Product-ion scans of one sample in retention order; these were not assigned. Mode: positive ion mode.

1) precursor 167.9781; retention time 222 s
**tall** 125.985	84.957	162.012	139.982	144.959	116.000	143.970	143.995	126.075	126.952

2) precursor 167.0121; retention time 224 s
**tall** 84.959	144.017	124.090	125.090	149.966	98.953	143.997	152.060	120.977	121.008

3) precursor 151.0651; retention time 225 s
**tall** 149.071	104.008	110.073	140.058	137.053	146.081	132.928	133.968	140.041	145.009

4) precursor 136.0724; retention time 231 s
**tall** 136.072	117.957	124.032
**medium** 124.546	94.505

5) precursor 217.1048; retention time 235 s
**tall** 217.106	100.077
**medium** 201.018	180.965	129.980	97.992	117.006	198.185	199.125	182.148

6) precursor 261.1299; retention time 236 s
**tall** 261.128	143.999	221.043
**medium** 194.947	218.960	220.032	97.994	130.082	202.993	218.014

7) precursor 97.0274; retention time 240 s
**tall** 86.504

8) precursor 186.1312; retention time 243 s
**tall** 163.115	145.103
**medium** 181.127	186.131	127.091	99.062	164.117	103.055	180.025	146.084

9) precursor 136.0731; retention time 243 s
**tall** 136.074	124.053	125.015
**medium** 134.063	127.093
**short** 101.946	108.963

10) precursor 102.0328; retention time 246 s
**tall** 88.021	79.017	97.028	100.033
**medium** 84.959	80.019	85.029	89.018	87.995	91.898

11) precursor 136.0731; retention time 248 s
**tall** 136.073
**medium** 133.059	98.971

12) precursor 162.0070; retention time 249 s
**tall** 139.983	107.068	84.959	121.972	125.984	134.010	140.056	126.963	155.983
**medium** 144.995

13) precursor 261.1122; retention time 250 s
**tall** 261.110	238.942
**medium** 159.982	163.080	178.927	160.984	204.040	116.007	206.261	171.014

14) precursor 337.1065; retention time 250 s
**tall** 337.107	191.081	305.000	325.973	238.034	295.919	189.972	329.006	335.140	270.167

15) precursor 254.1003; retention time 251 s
**tall** 254.099	172.097
**medium** 178.999	186.112	185.134	237.044	214.954	219.131	195.120	214.127

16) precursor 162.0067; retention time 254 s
**tall** 139.984	84.957	119.967	99.062	144.990	146.096	162.005	135.077	97.988
**medium** 138.987

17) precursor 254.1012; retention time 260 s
**tall** 214.121
**medium** 172.094	239.151	87.041	219.948	254.101	120.989	232.131	144.001	135.008

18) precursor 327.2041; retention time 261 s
**tall** 214.121	215.127
**medium** 285.291	247.945	130.085	186.006	232.151	309.233	186.218	209.003

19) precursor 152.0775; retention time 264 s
**tall** 142.086	138.067	123.042	128.067	120.056	123.965	127.986	115.998	97.990	128.004

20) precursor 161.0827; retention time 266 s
**tall** 122.106	108.039	143.991	101.949	111.117	87.041	97.990	146.074

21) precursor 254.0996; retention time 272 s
**tall** 254.100	172.095	201.975	172.142	170.957	194.080	180.021	173.119	182.052
**medium** 192.863

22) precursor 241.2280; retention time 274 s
**tall** 241.226	212.936	172.092	198.220	224.934	222.116	152.058	173.095	216.976	88.075

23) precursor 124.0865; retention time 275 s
**tall** 124.086	115.049	103.001
**medium** 100.995	84.963	111.854
**short** 115.122	118.080

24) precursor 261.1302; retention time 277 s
**tall** 139.112	173.043	196.983	247.050	203.036	131.053	136.979	130.082	196.930	222.043

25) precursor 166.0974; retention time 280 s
**tall** 166.096	84.961	143.996	125.982	124.953	124.045	98.955	87.935	143.058	102.970

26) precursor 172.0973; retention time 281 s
**tall** 136.057	127.966	131.951	172.101	155.138	81.072	132.001	131.926	149.937	114.089

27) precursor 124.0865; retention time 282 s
**tall** 124.086	123.092
**medium** 124.035	123.047

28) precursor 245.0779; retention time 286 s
**tall** 245.075
**medium** 212.148	221.063	180.190	198.003	181.026	204.026	186.113	159.007	233.996

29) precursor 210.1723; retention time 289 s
**tall** 100.097	87.058	186.998	191.046	206.039	149.053	97.990	138.126	190.047	193.106

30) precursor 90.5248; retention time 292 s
**tall** 88.022	87.004
**medium** 79.016	88.090

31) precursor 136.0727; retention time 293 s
**tall** 136.073
**medium** 133.077	114.021
**short** 130.875

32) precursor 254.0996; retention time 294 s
**tall** 172.099	254.103	130.096	212.017	227.956	217.996	251.151	185.992	232.024	223.122

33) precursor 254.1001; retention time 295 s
**tall** 254.097	172.094	195.012	213.131	234.946	220.927	209.138	195.095	141.032	175.089

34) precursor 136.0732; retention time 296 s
**tall** 136.073
**medium** 115.058	125.048	124.061	113.032	111.999	103.112

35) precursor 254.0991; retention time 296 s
**tall** 254.097	172.098	239.155	214.127	121.102	130.998	232.021	124.964	158.024	98.997

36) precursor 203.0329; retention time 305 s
**tall** 143.996	162.008	187.079	203.036	163.003	161.985	90.974	109.041	84.961	160.966

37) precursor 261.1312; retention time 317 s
**tall** 261.129
**medium** 227.209	203.047	187.037	144.992	81.040	252.915	184.104	172.880	178.921

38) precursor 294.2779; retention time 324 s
**tall** 294.279	165.168	194.984	249.952	125.034	111.116	234.065	265.260	248.241	85.025

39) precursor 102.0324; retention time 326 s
**tall** 88.022	79.016
**medium** 100.036	97.029	89.022	84.957

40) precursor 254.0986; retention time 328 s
**tall** 254.098	172.097	152.944	87.043	178.053	194.989	212.970	133.086	238.006	135.063

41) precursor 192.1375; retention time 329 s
**tall** 192.137
**medium** 139.982	170.993	144.031	114.036	119.045	135.089	114.949	168.979	151.952

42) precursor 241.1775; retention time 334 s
**tall** 241.178	112.954
**medium** 151.044	218.025	84.957	178.119	131.964	181.907	87.043	199.134

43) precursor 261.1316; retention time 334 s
**tall** 261.133
**medium** 187.008	123.939	144.017	203.041	228.109	83.019	162.996	222.007	228.181

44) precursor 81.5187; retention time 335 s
**tall** 79.017
**medium** 79.781

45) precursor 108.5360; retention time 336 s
**tall** 97.026	95.027	87.003	88.022	96.008	86.003	98.017	98.100

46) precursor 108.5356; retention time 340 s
**tall** 106.035	98.013	88.024	87.004	86.009

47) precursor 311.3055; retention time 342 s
**tall** 311.305	253.194	101.075	284.106	292.023	212.081	268.301	102.968	151.982	147.109

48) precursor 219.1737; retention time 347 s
**tall** 219.175
**medium** 146.113	176.029	145.134	135.975	216.039	162.002	200.990	203.140	212.991

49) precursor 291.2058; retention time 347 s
**tall** 219.175	220.176
**medium** 257.061	221.190	163.110	146.081	183.094	112.990	177.125	231.088

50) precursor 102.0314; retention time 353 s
**tall** 88.022	97.028	79.016
**medium** 100.016	93.003	100.036	94.971

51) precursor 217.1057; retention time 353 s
**tall** 217.102	163.097	160.094	185.101
**medium** 190.046	83.974	161.067	144.113	200.016	154.927

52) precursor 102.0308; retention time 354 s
**tall** 88.023
**medium** 97.029	79.017	91.029
**short** 90.946

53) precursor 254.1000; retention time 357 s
**tall** 254.100	172.097	169.124	213.110	87.039	97.988	133.081	237.216	244.121	228.052

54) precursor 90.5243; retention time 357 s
**tall** 88.022	79.016

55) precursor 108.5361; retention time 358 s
**tall** 105.012	98.016	88.016

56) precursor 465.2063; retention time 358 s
**tall** 419.181	454.677	183.000	274.017	351.140	463.105	233.133	425.284	446.187	164.982

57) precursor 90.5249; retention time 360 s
**tall** 88.021
**medium** 79.016	88.111	88.045

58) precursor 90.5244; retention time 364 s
**tall** 79.016	88.023
**medium** 87.000

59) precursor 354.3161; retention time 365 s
**tall** 114.093	331.304	154.018	313.196	213.200	321.205	99.061	331.191	129.073	175.115

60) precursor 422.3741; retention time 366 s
**tall** 422.376	350.338	376.318
**medium** 393.345	338.002	394.378	419.193	288.229	281.051	377.329

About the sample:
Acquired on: maXis
Study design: Skin swabs from Hadza people and from chimpanzees, plus environmental items such as repellents, were profiled by untargeted LC-MS/MS. The design compares skin of different body sites and species against control blanks.
Run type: blank
Method: C18 reversed-phase, positive mode, maXis
Dataset: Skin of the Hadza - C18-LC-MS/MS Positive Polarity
